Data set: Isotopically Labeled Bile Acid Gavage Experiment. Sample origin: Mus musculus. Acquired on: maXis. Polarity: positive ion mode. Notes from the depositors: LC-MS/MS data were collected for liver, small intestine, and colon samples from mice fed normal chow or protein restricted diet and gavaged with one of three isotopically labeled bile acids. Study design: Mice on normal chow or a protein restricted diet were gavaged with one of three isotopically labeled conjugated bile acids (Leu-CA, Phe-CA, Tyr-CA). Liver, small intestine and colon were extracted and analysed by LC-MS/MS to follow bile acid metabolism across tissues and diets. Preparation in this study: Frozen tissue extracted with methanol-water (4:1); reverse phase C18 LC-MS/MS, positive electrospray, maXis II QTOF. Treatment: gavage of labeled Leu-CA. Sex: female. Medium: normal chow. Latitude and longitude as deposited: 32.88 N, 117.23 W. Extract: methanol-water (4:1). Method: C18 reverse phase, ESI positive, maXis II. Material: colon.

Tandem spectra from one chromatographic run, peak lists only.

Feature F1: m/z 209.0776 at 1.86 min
Peak m/z|INTENSITY %
106.0632|5
116.0485|15
134.0601|21
144.0432|37
148.0394|9
162.0539|100
163.0577|20

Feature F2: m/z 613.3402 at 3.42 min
Peak m/z|INTENSITY %
120.0780|5
496.2581|4
613.3397|100

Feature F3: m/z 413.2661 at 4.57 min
Peak m/z|INTENSITY %
107.0835|6
123.0399|11
171.1134|4
197.1346|5
209.0742|4
413.2667|100

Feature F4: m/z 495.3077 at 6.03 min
Peak m/z|INTENSITY %
104.1058|18
184.0723|100
311.2543|4
495.3111|16

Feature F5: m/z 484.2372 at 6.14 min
Peak m/z|INTENSITY %
104.1068|16
184.0717|100
299.2571|7
482.3227|10

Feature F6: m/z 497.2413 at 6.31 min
Peak m/z|INTENSITY %
124.9990|6
155.0078|8
167.9762|7
184.0725|100
185.0759|7
193.0844|5
281.1297|5
313.2732|38
314.2781|15
435.1877|17

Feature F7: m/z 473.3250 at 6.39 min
Peak m/z|INTENSITY %
120.9639|8
195.0024|10
313.2739|30
415.2224|17
433.2322|100
434.2314|11

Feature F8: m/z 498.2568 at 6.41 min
Peak m/z|INTENSITY %
104.1058|11
124.9365|8
167.9780|23
184.0719|100
185.9872|7
437.2030|84
438.2052|18
455.2181|11
496.3387|11
498.2587|38

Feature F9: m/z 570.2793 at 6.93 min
Peak m/z|INTENSITY %
124.9355|9
135.0784|5
142.9435|7
193.0819|4
341.2977|5
465.2354|78
466.2411|33
483.2458|100
484.2474|28
570.2786|12

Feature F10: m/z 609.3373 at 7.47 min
Peak m/z|INTENSITY %
104.1061|3
200.9514|14
237.1079|3
251.1316|3
607.3342|4
609.3401|100

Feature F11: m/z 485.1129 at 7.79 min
Peak m/z|INTENSITY %
216.9200|4
483.2878|5
485.1116|100

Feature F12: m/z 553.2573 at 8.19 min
Peak m/z|INTENSITY %
158.9624|6
209.0745|5
304.9898|5
419.1824|9
553.2579|100

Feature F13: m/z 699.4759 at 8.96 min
Peak m/z|INTENSITY %
90.9766|6
123.0383|6
184.0719|100
184.8878|6
200.9532|5
226.9493|34
242.8457|6
339.2907|24
340.2971|5
699.4747|52

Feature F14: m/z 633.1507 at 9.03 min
Peak m/z|INTENSITY %
97.0661|1
158.9637|4
200.9505|2
207.0342|1
226.8787|1
226.9496|5
355.0689|2
356.0664|2
358.0682|1
633.1505|100

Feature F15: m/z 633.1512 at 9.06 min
Peak m/z|INTENSITY %
158.9613|7
177.0872|7
200.9496|7
209.0759|5
216.9210|4
226.9494|23
242.8503|5
294.8611|5
362.9246|6
633.1484|100

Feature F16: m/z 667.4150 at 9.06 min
Peak m/z|INTENSITY %
158.9630|15
200.9495|13
226.9520|8
326.8940|11
336.9282|10
599.4283|100
600.4387|34
601.4267|10
621.4120|24
622.4108|11

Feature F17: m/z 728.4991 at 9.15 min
Peak m/z|INTENSITY %
146.9815|8
184.0721|100
200.9504|7
216.9223|7
226.9531|13
339.2908|10
542.4888|9
666.4874|8
726.5563|14
728.5002|39

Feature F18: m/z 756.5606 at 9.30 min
Peak m/z|INTENSITY %
184.0720|31
185.0767|2
200.9525|1
226.9507|3
756.5610|100

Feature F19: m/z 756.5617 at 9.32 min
Peak m/z|INTENSITY %
184.0720|46
185.0732|2
226.9505|4
756.5597|100

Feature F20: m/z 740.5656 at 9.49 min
Peak m/z|INTENSITY %
158.9630|2
184.0735|6
200.9503|7
226.9514|2
336.9250|2
528.3524|2
578.5110|4
579.5133|2
737.5052|1
740.5647|100

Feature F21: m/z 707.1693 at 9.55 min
Peak m/z|INTENSITY %
123.0382|5
158.9634|14
174.9527|6
184.0731|64
185.0766|9
200.9517|17
226.9497|21
310.9203|5
643.5207|4
707.1687|100

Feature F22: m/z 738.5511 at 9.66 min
Peak m/z|INTENSITY %
158.9633|2
184.0722|4
200.9524|3
216.9241|2
218.9212|1
226.9497|4
484.3293|1
560.5008|1
735.4777|1
738.5497|100

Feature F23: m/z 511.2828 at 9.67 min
Peak m/z|INTENSITY %
90.9735|8
142.9375|100
158.9601|6
181.0832|6
184.8876|9
216.9242|5
256.2619|10
283.2654|13
284.2738|5
509.2600|6

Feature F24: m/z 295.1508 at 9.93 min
Peak m/z|INTENSITY %
90.9754|100
123.0417|6
158.9622|31
179.0662|7
184.8848|8
195.1008|6
226.9497|7
235.0959|9
237.1076|19
293.1763|6

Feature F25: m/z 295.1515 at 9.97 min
Peak m/z|INTENSITY %
90.9760|100
123.0400|5
158.9631|33
178.0894|6
179.0672|13
221.1130|5
226.9512|8
235.0947|9
237.1084|10
293.1698|6

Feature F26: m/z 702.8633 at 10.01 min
Peak m/z|INTENSITY %
158.9639|27
184.0721|16
226.9507|100
266.2825|8
284.2943|11
362.9238|12
522.5269|32
523.5283|15
540.5364|13
671.3845|10

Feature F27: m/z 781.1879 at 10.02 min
Peak m/z|INTENSITY %
184.0721|100
185.0733|4
200.9511|4
226.9505|9
781.1894|23

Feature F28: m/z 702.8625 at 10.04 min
Peak m/z|INTENSITY %
90.9750|7
158.9631|39
184.0732|14
200.9521|9
226.9507|100
291.9037|5
362.9271|15
430.9096|6
522.5252|7
564.4959|7

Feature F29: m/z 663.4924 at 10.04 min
Peak m/z|INTENSITY %
158.9622|7
200.9511|10
216.9234|4
226.9500|11
421.2670|9
576.4607|10
577.4603|4
594.5103|10
595.5103|4
663.4935|100

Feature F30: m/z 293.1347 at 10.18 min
Peak m/z|INTENSITY %
90.9755|100
158.9636|33
179.0632|6
195.0939|5
226.9505|18
237.1136|11
291.1575|12
293.1344|6
